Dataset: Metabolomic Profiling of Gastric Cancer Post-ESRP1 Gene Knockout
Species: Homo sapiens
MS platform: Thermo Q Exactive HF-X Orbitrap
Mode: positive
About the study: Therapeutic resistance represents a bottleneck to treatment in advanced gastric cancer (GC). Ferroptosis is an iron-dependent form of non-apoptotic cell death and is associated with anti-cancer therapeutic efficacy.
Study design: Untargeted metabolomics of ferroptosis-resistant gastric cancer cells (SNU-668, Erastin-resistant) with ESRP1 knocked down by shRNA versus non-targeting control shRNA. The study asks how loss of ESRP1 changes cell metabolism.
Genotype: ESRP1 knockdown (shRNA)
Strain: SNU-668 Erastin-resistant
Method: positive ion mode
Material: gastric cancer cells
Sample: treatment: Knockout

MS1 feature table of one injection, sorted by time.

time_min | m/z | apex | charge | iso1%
1.65 | 154.0909 | 3.1e6 | - | -
1.65 | 105.0671 | 2.8e6 | - | -
1.65 | 111.0744 | 2.0e6 | - | -
1.65 | 221.1532 | 1.4e6 | - | -
1.65 | 134.0679 | 1.4e6 | - | -
1.65 | 136.0804 | 1.3e6 | - | -
1.65 | 307.1555 | 1.2e6 | - | -
1.65 | 106.0733 | 1.1e7 | 1 | 7
1.65 | 108.0858 | 5.4e6 | 1 | 12
1.65 | 102.0916 | 5.3e6 | 1 | 10
1.65 | 98.0683 | 2.8e6 | - | -
1.65 | 97.0620 | 2.5e6 | - | -
1.65 | 129.0396 | 1.7e6 | - | -
1.65 | 77.0392 | 1.4e6 | - | -
1.65 | 136.0215 | 1.3e6 | - | -
1.65 | 137.1324 | 1.3e6 | - | -
1.65 | 362.1548 | 9.6e5 | - | -
1.65 | 135.0440 | 8.2e5 | - | -
1.66 | 170.1112 | 1.1e7 | - | -
1.66 | 131.0491 | 8.8e6 | - | -
1.66 | 167.0831 | 3.3e6 | - | -
1.66 | 302.1241 | 2.0e6 | - | -
1.66 | 99.0746 | 1.5e6 | - | -
1.66 | 105.0701 | 1.5e6 | - | -
1.66 | 123.0997 | 1.3e6 | - | -
1.66 | 80.0582 | 1.1e6 | - | -
1.66 | 155.0813 | 8.9e5 | - | -
1.66 | 150.0629 | 7.9e5 | - | -
1.67 | 95.0495 | 1.3e7 | 1 | 7
1.67 | 135.0742 | 3.0e6 | - | -
1.67 | 166.0732 | 1.2e6 | - | -
1.67 | 336.1958 | 8.0e5 | - | -
1.68 | 82.0656 | 1.0e7 | - | -
1.68 | 168.0929 | 2.9e6 | - | -
1.68 | 118.0652 | 2.5e6 | - | -
1.68 | 120.0703 | 1.2e6 | - | -
1.68 | 171.0999 | 1.2e6 | - | -
1.68 | 120.0901 | 1.1e6 | - | -
1.68 | 215.1638 | 9.0e5 | - | -
1.68 | 167.0830 | 3.0e6 | - | -
1.68 | 96.0528 | 1.1e6 | - | -
1.69 | 116.0707 | 8.2e6 | - | -
1.69 | 204.0419 | 4.4e6 | - | -
1.69 | 171.1569 | 1.6e6 | - | -
1.69 | 251.1637 | 1.3e6 | - | -
1.69 | 445.1190 | 1.2e6 | - | -
1.69 | 226.0236 | 8.4e5 | - | -
1.70 | 121.0649 | 8.7e6 | 1 | 11
1.70 | 149.0596 | 7.5e6 | - | -
1.70 | 88.0761 | 7.1e6 | - | -
1.70 | 234.0608 | 2.6e6 | - | -
1.70 | 79.0547 | 2.4e6 | - | -
1.70 | 87.0808 | 1.4e6 | - | -
1.70 | 371.1004 | 1.2e6 | - | -
1.70 | 86.0605 | 1.0e6 | - | -
1.70 | 280.1618 | 7.9e5 | - | -
1.71 | 131.0491 | 1.0e7 | 1 | 12
1.71 | 93.0702 | 3.7e6 | - | -
1.71 | 163.1115 | 2.4e6 | - | -
1.71 | 119.0730 | 2.0e6 | - | -
1.71 | 217.1794 | 8.3e5 | - | -
1.72 | 95.0495 | 1.4e7 | - | -
1.72 | 188.0680 | 1.1e7 | 1 | 10
1.72 | 91.0546 | 9.9e6 | 1 | 7
1.72 | 107.0494 | 9.2e6 | 1 | 10
1.72 | 102.0467 | 2.7e6 | - | -
1.72 | 77.0393 | 1.7e6 | - | -
1.72 | 84.9601 | 1.6e6 | - | -
1.72 | 210.0498 | 1.6e6 | - | -
1.72 | 202.0158 | 8.9e5 | - | -
1.72 | 331.1644 | 7.9e5 | - | -
1.73 | 166.1014 | 1.2e6 | - | -
1.73 | 129.1274 | 1.1e6 | - | -
1.75 | 95.0495 | 1.2e7 | - | -
1.75 | 121.0649 | 7.8e6 | - | -
1.75 | 86.0969 | 5.0e6 | 1 | 11
1.75 | 120.0569 | 3.0e6 | - | -
1.75 | 166.1273 | 3.4e6 | - | -
1.75 | 120.1062 | 2.1e6 | - | -
1.75 | 94.0655 | 1.4e6 | - | -
1.76 | 159.9690 | 1.3e6 | - | -
1.76 | 162.0993 | 8.3e5 | - | -
1.77 | 136.0756 | 7.7e5 | - | -
1.78 | 145.1221 | 1.4e6 | - | -
1.79 | 183.0802 | 5.4e6 | - | -
1.79 | 199.1690 | 2.2e6 | - | -
1.79 | 102.9705 | 1.3e6 | - | -
1.79 | 135.0804 | 8.9e5 | - | -
1.79 | 114.0735 | 7.6e6 | - | -
1.79 | 175.0015 | 5.7e6 | - | -
1.80 | 82.0656 | 1.0e7 | - | -
1.80 | 189.0969 | 3.1e6 | - | -
1.80 | 120.0765 | 1.4e6 | - | -
1.82 | 105.0035 | 8.2e6 | - | -
1.82 | 106.0043 | 1.6e6 | - | -
1.82 | 149.0477 | 1.3e6 | - | -
1.82 | 88.9907 | 9.1e5 | - | -
1.82 | 87.9939 | 8.1e5 | - | -
1.84 | 114.0915 | 4.2e6 | - | -
1.85 | 132.0767 | 2.2e6 | - | -
